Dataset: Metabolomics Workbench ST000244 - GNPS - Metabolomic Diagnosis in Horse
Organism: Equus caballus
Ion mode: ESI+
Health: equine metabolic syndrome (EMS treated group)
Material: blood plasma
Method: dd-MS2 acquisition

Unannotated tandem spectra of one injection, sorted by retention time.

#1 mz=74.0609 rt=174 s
{"MZ": [55.9353, 56.0504, 56.9431, 56.9657, 57.0344, 58.0295, 62.3652, 67.5110, 74.0608],
 "height": [351, 3274, 1077, 9999, 3269, 511, 217, 304, 9315]}

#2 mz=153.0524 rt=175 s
{"MZ": [55.9353, 72.9378, 78.9978, 83.0498, 84.9606, 88.9530, 90.9482, 92.9007, 97.0082, 106.9635, 106.9924, 107.9508, 125.0029, 125.9610, 128.9782, 134.9582, 135.9458, 137.9839],
 "height": [4033, 579, 525, 1322, 1273, 2995, 1423, 521, 9999, 595, 1279, 712, 7948, 2983, 582, 1362, 3850, 2135]}

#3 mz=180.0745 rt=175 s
{"MZ": [84.9604, 90.9485, 98.9847, 102.9709, 105.0339, 111.9689, 116.9732, 117.9803, 129.9793, 132.9688, 135.0085, 150.9803, 155.9751, 157.9747, 161.9698, 162.0080, 163.0031, 180.0752],
 "height": [9999, 1979, 3549, 3081, 5043, 4499, 1244, 8241, 3635, 2070, 2212, 1252, 1151, 947, 890, 2494, 2849, 2534]}

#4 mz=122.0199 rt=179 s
{"MZ": [56.9657, 79.0551, 84.9604, 85.9639, 86.9934, 97.0082, 99.0039, 102.9708, 105.0038, 105.0341, 122.0197],
 "height": [1391, 266, 9999, 265, 297, 1007, 230, 2381, 1213, 233, 3452]}

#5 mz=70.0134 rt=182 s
{"MZ": [53.0696, 53.9892, 56.9657, 58.5055, 60.7509, 67.4286, 67.5107],
 "height": [376, 338, 9999, 405, 313, 471, 2222]}

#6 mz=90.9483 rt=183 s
{"MZ": [56.9657, 60.9586, 72.0816, 72.9379, 74.9761, 79.0186, 88.0238, 90.9482],
 "height": [9999, 420, 390, 938, 233, 624, 973, 532]}

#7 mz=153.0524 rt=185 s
{"MZ": [55.9354, 68.9436, 71.0500, 80.1160, 88.9534, 90.9484, 97.0084, 106.9640, 106.9926, 107.0020, 107.9504, 111.1052, 119.9721, 125.0030, 125.9615, 135.9457, 137.9840, 153.0527],
 "height": [4179, 855, 920, 546, 3745, 910, 9999, 680, 1300, 788, 714, 605, 591, 6664, 2317, 4909, 4138, 6279]}

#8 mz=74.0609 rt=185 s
{"MZ": [55.0550, 55.9354, 56.0505, 56.9432, 56.9658, 57.0345, 58.0297, 71.3185, 74.0610],
 "height": [220, 927, 2876, 922, 7582, 3112, 828, 199, 9999]}

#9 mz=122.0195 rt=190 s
{"MZ": [56.9657, 79.0550, 84.9604, 85.9638, 86.9933, 97.0083, 99.0040, 102.9708, 105.0038, 105.0341, 122.0197],
 "height": [1271, 281, 9999, 287, 332, 1038, 235, 2395, 1227, 215, 3447]}

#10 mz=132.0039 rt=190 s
{"MZ": [56.9657, 69.0708, 72.9379, 84.9604, 85.0656, 86.0971, 87.1005, 90.9040, 90.9483, 99.0038, 102.9709, 105.0039, 108.9588, 113.9642, 122.0197],
 "height": [390, 334, 5917, 1705, 593, 9999, 265, 276, 3830, 205, 397, 382, 1247, 2207, 325]}

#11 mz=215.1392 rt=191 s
{"MZ": [84.9605, 86.0609, 102.9707, 142.0505, 152.1076, 154.9422, 170.1185, 172.9533, 190.9633, 194.9457, 215.1396],
 "height": [1089, 807, 666, 998, 1399, 590, 696, 900, 683, 837, 9999]}

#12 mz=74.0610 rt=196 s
{"MZ": [50.2313, 55.0551, 55.9352, 56.0503, 56.9431, 56.9657, 57.0344, 57.0456, 58.0295, 74.0608],
 "height": [239, 391, 873, 2499, 1455, 7885, 3012, 418, 494, 9999]}

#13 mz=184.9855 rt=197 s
{"MZ": [84.9604, 102.9708, 113.9640, 114.9568, 114.9671, 115.9641, 116.9723, 117.9800, 120.9813, 128.0711, 131.9744, 132.9666, 133.9747, 135.9908, 139.9880, 143.9972, 161.9701, 174.9847],
 "height": [6240, 1722, 865, 1122, 286, 349, 3276, 9999, 393, 934, 384, 1927, 976, 342, 376, 390, 1209, 1599]}

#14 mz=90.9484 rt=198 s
{"MZ": [56.9657, 60.9586, 72.0816, 72.9380, 74.9762, 79.0186, 88.0239, 90.9484],
 "height": [9999, 460, 279, 875, 202, 774, 1037, 554]}

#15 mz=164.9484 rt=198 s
{"MZ": [90.9485, 91.0550, 95.0499, 103.0550, 119.0498, 121.0655, 123.0446, 124.0479, 147.0445],
 "height": [263, 501, 2116, 247, 2942, 270, 9999, 326, 1664]}

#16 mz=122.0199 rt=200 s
{"MZ": [56.9658, 79.0552, 84.9605, 85.9639, 86.9935, 95.0499, 97.0084, 99.0039, 102.9709, 105.0040, 105.0344, 105.0453, 122.0198],
 "height": [1284, 212, 9999, 291, 240, 6230, 904, 237, 2575, 1171, 228, 356, 3325]}

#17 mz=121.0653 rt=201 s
{"MZ": [56.9658, 84.9605, 97.0084, 102.9710],
 "height": [1006, 9999, 449, 2191]}

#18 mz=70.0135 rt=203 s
{"MZ": [56.9658, 67.5108],
 "height": [9999, 2469]}

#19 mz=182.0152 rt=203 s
{"MZ": [91.0550, 95.0498, 119.0498, 123.0447, 136.0762, 137.0798, 147.0445, 165.0551],
 "height": [571, 240, 1911, 3913, 9999, 347, 1839, 3781]}

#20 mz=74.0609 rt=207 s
{"MZ": [53.6768, 55.0552, 55.9352, 56.0504, 56.9430, 56.9657, 57.0344, 58.0296, 61.6657, 64.9347, 69.9657, 74.0608],
 "height": [188, 362, 494, 3479, 1081, 7992, 2536, 1046, 208, 217, 247, 9999]}

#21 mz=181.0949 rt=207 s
{"MZ": [91.0550, 95.0497, 119.0495, 123.0445, 136.0760, 147.0443, 165.0549],
 "height": [442, 202, 1821, 3767, 9999, 1894, 3667]}

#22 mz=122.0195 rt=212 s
{"MZ": [56.9657, 79.0549, 84.9604, 85.9639, 86.9934, 97.0082, 99.0039, 102.9708, 105.0038, 122.0196],
 "height": [1286, 207, 9999, 250, 294, 837, 213, 2497, 1172, 3286]}

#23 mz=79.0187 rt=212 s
{"MZ": [56.9657, 58.5055, 67.5107, 76.5160],
 "height": [9999, 348, 2961, 4631]}

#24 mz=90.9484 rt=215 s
{"MZ": [56.9658, 60.9587, 72.0817, 72.9380, 74.9761, 79.0187, 88.0239, 90.9484],
 "height": [9999, 444, 332, 991, 210, 676, 1145, 669]}

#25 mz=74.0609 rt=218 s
{"MZ": [55.9352, 56.0503, 56.9431, 56.9656, 57.0344, 58.0296, 72.0142, 74.0608],
 "height": [494, 3147, 1213, 7797, 2827, 1086, 237, 9999]}

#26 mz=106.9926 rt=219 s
{"MZ": [56.9658, 58.9702, 60.9586, 68.9531, 70.9801, 71.9302, 72.9384, 78.9977, 79.0550, 80.0506, 81.9210, 88.9533, 88.9908, 91.0235, 97.0082, 105.0209],
 "height": [2099, 325, 5073, 366, 365, 467, 372, 351, 2058, 354, 307, 9999, 543, 576, 7426, 736]}

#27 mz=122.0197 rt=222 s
{"MZ": [56.9657, 79.0550, 84.9604, 85.9638, 86.9934, 97.0082, 99.0038, 102.9708, 105.0038, 122.0197],
 "height": [1220, 204, 9999, 261, 258, 975, 206, 2654, 1236, 3274]}

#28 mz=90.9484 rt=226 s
{"MZ": [56.9658, 60.9586, 72.0817, 72.9380, 74.9762, 79.0187, 88.0240, 90.9484],
 "height": [9999, 480, 297, 846, 204, 809, 954, 666]}

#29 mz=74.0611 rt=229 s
{"MZ": [50.4274, 55.9353, 56.0506, 56.9432, 56.9658, 57.0345, 58.0297, 63.4882, 69.8633, 74.0610],
 "height": [247, 629, 2966, 1121, 9999, 2173, 1006, 236, 255, 9408]}

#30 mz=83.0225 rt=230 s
{"MZ": [55.0552, 56.0505, 56.9657, 64.9556],
 "height": [4484, 9999, 1000, 1714]}
